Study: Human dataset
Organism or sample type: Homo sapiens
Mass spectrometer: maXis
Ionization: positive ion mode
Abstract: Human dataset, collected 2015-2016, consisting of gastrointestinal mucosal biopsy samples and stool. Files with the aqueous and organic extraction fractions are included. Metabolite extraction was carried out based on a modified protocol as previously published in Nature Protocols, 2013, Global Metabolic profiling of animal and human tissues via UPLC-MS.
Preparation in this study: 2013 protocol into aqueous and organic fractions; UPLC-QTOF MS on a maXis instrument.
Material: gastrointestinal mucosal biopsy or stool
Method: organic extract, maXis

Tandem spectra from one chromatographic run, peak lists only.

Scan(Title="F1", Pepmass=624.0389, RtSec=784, ms2=[(622.0353, 1000), (540.0098, 160), (477.9935, 69), (393.9750, 64), (558.0202, 41), (624.0383, 38), (475.9956, 33), (415.9743, 28), (455.9923, 26), (331.9613, 25), (541.0132, 24), (413.9799, 24)])

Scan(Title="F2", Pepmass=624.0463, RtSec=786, ms2=[(622.0436, 1000), (540.0183, 155), (478.0026, 75), (393.9777, 61), (558.0287, 56), (476.0038, 46), (624.0466, 37), (455.9934, 27), (413.9858, 25), (541.0170, 24), (622.1309, 23), (415.9803, 22), (353.9576, 20)])

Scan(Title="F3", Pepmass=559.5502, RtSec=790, ms2=[(559.5513, 1000), (121.0705, 39), (499.5526, 34), (333.2085, 33), (557.3668, 33), (553.8525, 31), (269.1974, 30), (147.1189, 29), (551.5205, 28), (179.0790, 27), (389.2423, 26), (441.9603, 26), (251.0375, 25), (403.4535, 25), (539.5554, 24), (434.3414, 23), (137.1080, 23), (324.8932, 23)])

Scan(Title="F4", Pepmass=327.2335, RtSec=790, ms2=[(327.2333, 1000), (325.2195, 258), (218.1164, 122), (153.1230, 115), (245.8853, 115), (93.0689, 112), (198.0944, 103), (301.1259, 103), (209.1562, 101), (124.0955, 98), (133.0999, 96), (148.0927, 96), (184.2065, 96), (282.2820, 96), (201.0938, 95), (216.8909, 93), (180.1711, 91), (147.1194, 88)])

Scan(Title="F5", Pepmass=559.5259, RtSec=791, ms2=[(559.5262, 1000), (456.8232, 33), (437.7418, 32), (305.2831, 30), (533.7100, 30), (557.5101, 30), (556.2811, 30), (220.1733, 29), (349.2795, 28), (503.3350, 27), (453.3375, 26), (447.4003, 26), (331.3416, 25), (511.4400, 25), (259.1311, 25), (346.8355, 24), (364.7534, 24), (459.2695, 24)])

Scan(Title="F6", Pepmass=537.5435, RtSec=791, ms2=[(282.2810, 1000), (299.3087, 203), (283.2876, 191), (281.2966, 149), (535.3303, 127), (311.3214, 69), (537.5469, 60), (336.8073, 57), (284.2884, 53), (264.2713, 49), (247.2482, 43), (265.2798, 43), (282.3441, 41), (300.3055, 41), (109.1033, 40), (165.1577, 38), (253.2671, 38), (495.3221, 38)])

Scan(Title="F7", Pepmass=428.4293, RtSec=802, ms2=[(428.4270, 1000), (425.0100, 49), (231.1647, 46), (130.1523, 44), (100.9658, 42), (308.1970, 39), (124.0964, 38), (273.9993, 38), (412.3863, 38), (205.1527, 37), (329.2433, 37), (383.2735, 36), (389.2276, 36), (351.3535, 36), (115.9694, 35), (385.2882, 35), (247.7838, 34), (265.2417, 34)])

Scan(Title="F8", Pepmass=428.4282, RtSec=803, ms2=[(428.4279, 1000), (143.9700, 54), (415.4053, 51), (246.2099, 50), (227.0936, 49), (247.1959, 47), (119.0986, 46), (387.2770, 42), (232.1816, 41), (413.4103, 41), (175.0930, 40), (124.0942, 39), (245.2307, 39), (385.3195, 39), (420.8115, 38), (144.8851, 36), (167.1233, 36), (171.1617, 35)])

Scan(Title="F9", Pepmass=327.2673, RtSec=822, ms2=[(327.2694, 1000), (325.2546, 229), (165.1340, 185), (137.1183, 127), (243.9155, 116), (147.0961, 115), (118.0604, 104), (223.1056, 99), (119.0973, 98), (149.0434, 95), (125.1115, 92), (255.2366, 92), (229.0808, 87), (186.2387, 86), (258.1829, 84), (311.2029, 84), (126.9818, 81), (265.2322, 81)])

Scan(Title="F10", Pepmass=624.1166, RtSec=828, ms2=[(622.1120, 1000), (540.0777, 116), (478.0508, 92), (624.1111, 86), (414.0325, 64), (394.0261, 56), (558.0922, 45), (352.0072, 44), (456.0474, 41), (541.0831, 41), (245.9690, 37), (353.9989, 33), (416.0240, 32), (262.2973, 30), (331.9905, 30), (334.0004, 29), (140.0218, 29), (622.1909, 28)])

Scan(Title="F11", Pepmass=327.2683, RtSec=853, ms2=[(327.2701, 1000), (233.9281, 145), (215.9117, 131), (325.2579, 125), (217.9193, 101), (168.0234, 99), (222.8952, 99), (202.8923, 98), (283.1978, 95), (261.9258, 89), (160.0447, 88), (165.1394, 88), (194.8884, 85), (283.2446, 82), (237.9146, 80), (325.2221, 79), (190.1360, 78), (223.1387, 78)])

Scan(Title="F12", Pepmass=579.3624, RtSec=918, ms2=[(579.3629, 1000), (327.3045, 145), (173.1583, 99), (263.0815, 97), (327.2364, 96), (111.0420, 90), (153.9768, 90), (115.9657, 82), (359.1751, 77), (92.0238, 73), (167.0785, 70), (493.3076, 70), (254.9778, 68), (251.1703, 67), (513.1777, 67), (287.1183, 65), (535.2736, 63), (373.2305, 58)])

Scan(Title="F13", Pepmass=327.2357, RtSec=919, ms2=[(327.2361, 1000), (215.8948, 236), (220.8738, 180), (233.9068, 167), (230.8748, 146), (115.9675, 135), (222.8734, 125), (192.8771, 109), (261.8924, 106), (118.0576, 94), (269.2361, 92), (225.1345, 91), (324.3257, 90), (202.8727, 85), (235.8995, 85), (265.8869, 85), (194.8776, 84), (184.2160, 83)])

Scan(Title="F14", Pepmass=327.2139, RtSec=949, ms2=[(327.2142, 1000), (243.8717, 254), (233.8919, 246), (192.8610, 232), (215.8795, 228), (261.8840, 193), (238.8696, 191), (245.8699, 189), (235.8836, 177), (230.8614, 173), (272.7391, 134), (174.9979, 129), (222.9744, 123), (190.8894, 121), (100.9520, 120), (167.0593, 120), (145.9462, 114), (264.8914, 112)])

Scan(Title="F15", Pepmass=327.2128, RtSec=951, ms2=[(327.2113, 1000), (215.8772, 298), (245.8653, 291), (238.8642, 190), (325.1941, 164), (192.8657, 158), (212.8701, 148), (232.8572, 128), (263.8750, 124), (199.8582, 112), (187.2177, 111), (240.8654, 111), (219.8864, 107), (222.8496, 106), (243.8687, 99), (115.9579, 98), (210.8770, 98), (220.8718, 96)])

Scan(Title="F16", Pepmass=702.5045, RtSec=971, ms2=[(339.2689, 1000), (340.2744, 397), (279.2497, 154), (364.2391, 120), (95.0791, 116), (266.2672, 116), (265.2385, 104), (561.4907, 97), (562.5035, 96), (284.2766, 81), (135.1077, 73), (313.2547, 73), (341.2811, 73), (121.1310, 70), (127.1436, 70), (306.2526, 70), (106.8506, 68), (187.9546, 68)])

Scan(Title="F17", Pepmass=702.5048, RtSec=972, ms2=[(339.2707, 1000), (340.2750, 236), (364.2408, 191), (561.4958, 110), (279.2519, 94), (266.2693, 79), (311.2414, 77), (308.2789, 76), (562.4904, 73), (341.2730, 70), (109.0948, 65), (123.1095, 64), (313.2580, 62), (265.2363, 59), (121.0926, 57), (312.2484, 57), (337.2529, 50), (305.2690, 48)])

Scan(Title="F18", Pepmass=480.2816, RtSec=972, ms2=[(339.2699, 1000), (340.2750, 156), (337.2557, 107), (265.2369, 102), (308.2790, 99), (121.0932, 75), (109.0923, 65), (341.2756, 64), (339.3287, 61), (181.1472, 58), (135.1103, 58), (93.0623, 46), (125.0676, 43), (338.2717, 42), (149.1189, 41), (184.0670, 41), (250.8009, 41), (153.0681, 39)])

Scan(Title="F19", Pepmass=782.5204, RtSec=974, ms2=[(146.9725, 1000), (782.5206, 891), (599.4647, 723), (723.4499, 655), (577.4827, 531), (724.4537, 262), (600.4692, 258), (184.0603, 133), (601.4688, 98), (578.4890, 97), (207.9850, 75), (725.4512, 60), (579.4886, 57), (441.2110, 44), (467.2243, 40), (265.2346, 40), (164.9839, 38), (135.1055, 36)])

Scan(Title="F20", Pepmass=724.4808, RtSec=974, ms2=[(681.4418, 1000), (163.9980, 726), (724.4810, 630), (120.9576, 546), (279.2506, 354), (682.4447, 333), (339.2692, 218), (561.4875, 214), (441.2109, 208), (109.0943, 199), (363.2712, 189), (135.1069, 175), (683.4492, 167), (583.4780, 164), (307.2758, 140), (386.2207, 125), (145.9854, 116), (584.4786, 114)])

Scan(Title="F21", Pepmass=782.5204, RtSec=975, ms2=[(146.9722, 1000), (782.5195, 681), (599.4641, 542), (723.4492, 471), (577.4833, 310), (724.4521, 247), (600.4688, 230), (578.4863, 134), (184.0617, 90), (601.4693, 60), (725.4539, 44), (579.4899, 42), (147.9755, 42), (467.2243, 38), (265.2358, 34), (207.9853, 33), (239.2203, 30)])

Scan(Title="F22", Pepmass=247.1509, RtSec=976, ms2=[(124.0782, 1000), (148.0769, 316), (165.1017, 146), (107.0532, 108), (125.0816, 96), (189.1007, 58), (149.0800, 58)])

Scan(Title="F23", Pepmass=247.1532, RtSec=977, ms2=[(124.0793, 1000), (148.0788, 354), (165.1041, 155), (125.0821, 110), (107.0539, 104), (149.0789, 57), (189.1038, 45), (206.1273, 40), (68.9387, 28), (160.0770, 20), (149.1100, 20)])

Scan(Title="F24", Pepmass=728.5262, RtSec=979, ms2=[(339.2730, 1000), (184.0640, 514), (337.2575, 499), (340.2765, 204), (338.2606, 189), (392.2729, 176), (390.2534, 141), (363.2751, 138), (365.2901, 137), (307.2825, 125), (135.1102, 116), (109.0963, 101), (121.0950, 97), (588.5234, 75), (587.5074, 74), (267.2708, 71), (265.2375, 69), (149.1246, 67)])

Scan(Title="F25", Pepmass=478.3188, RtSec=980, ms2=[(339.2840, 1000), (478.3158, 615), (337.2654, 271), (419.2427, 220), (95.0841, 194), (308.2826, 180), (247.2397, 168), (228.9342, 161), (137.0058, 157), (282.9901, 152), (125.0020, 145), (342.2107, 142), (340.2892, 138), (340.3356, 138), (418.0840, 138), (267.8396, 136), (149.1270, 131), (169.0445, 131)])

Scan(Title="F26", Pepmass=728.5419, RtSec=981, ms2=[(339.2818, 1000), (337.2651, 713), (184.0680, 536), (340.2851, 245), (338.2684, 186), (365.2956, 158), (587.5265, 155), (292.2930, 143), (390.2668, 137), (164.0030, 128), (392.2823, 126), (121.0961, 121), (363.2825, 103), (391.2632, 98), (591.5286, 98), (725.5073, 94), (95.0814, 88), (109.0976, 86)])

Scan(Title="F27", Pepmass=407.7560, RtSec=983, ms2=[(163.0142, 1000), (335.1654, 776), (355.1917, 709), (337.1834, 549), (184.0722, 421), (185.0120, 406), (124.9987, 361), (256.0016, 283), (338.1853, 278), (189.0017, 269), (187.0037, 244), (181.0235, 240), (333.1509, 231), (354.1950, 223), (132.9926, 215), (126.9809, 208), (174.9888, 206), (336.1801, 204)])

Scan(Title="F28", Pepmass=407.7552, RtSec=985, ms2=[(337.1818, 1000), (335.1654, 703), (163.0155, 624), (124.9979, 622), (355.1916, 517), (353.1761, 245), (185.0098, 242), (166.0612, 234), (333.1489, 213), (184.9860, 179), (237.9936, 177), (181.0243, 175), (307.1332, 175), (184.0719, 146), (137.0038, 141), (170.9947, 139), (240.0999, 135), (165.0344, 125)])

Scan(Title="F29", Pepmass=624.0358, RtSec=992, ms2=[(622.0283, 1000), (540.0046, 134), (477.9877, 65), (558.0135, 53), (475.9916, 51), (393.9694, 37), (455.9864, 33), (624.0313, 31), (331.9533, 31), (413.9749, 28), (541.0073, 28), (415.9711, 26), (351.9578, 20)])

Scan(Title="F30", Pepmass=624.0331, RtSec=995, ms2=[(622.0286, 1000), (540.0054, 142), (558.0138, 47), (477.9892, 47), (475.9930, 42), (393.9694, 31), (455.9865, 31), (624.0320, 29), (413.9746, 27), (331.9530, 20)])

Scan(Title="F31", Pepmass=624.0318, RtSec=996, ms2=[(622.0289, 1000), (540.0050, 140), (477.9881, 55), (558.0137, 45), (475.9921, 34), (393.9697, 34), (455.9858, 31), (415.9718, 30), (624.0319, 30), (541.0063, 23), (413.9760, 22), (331.9522, 22)])
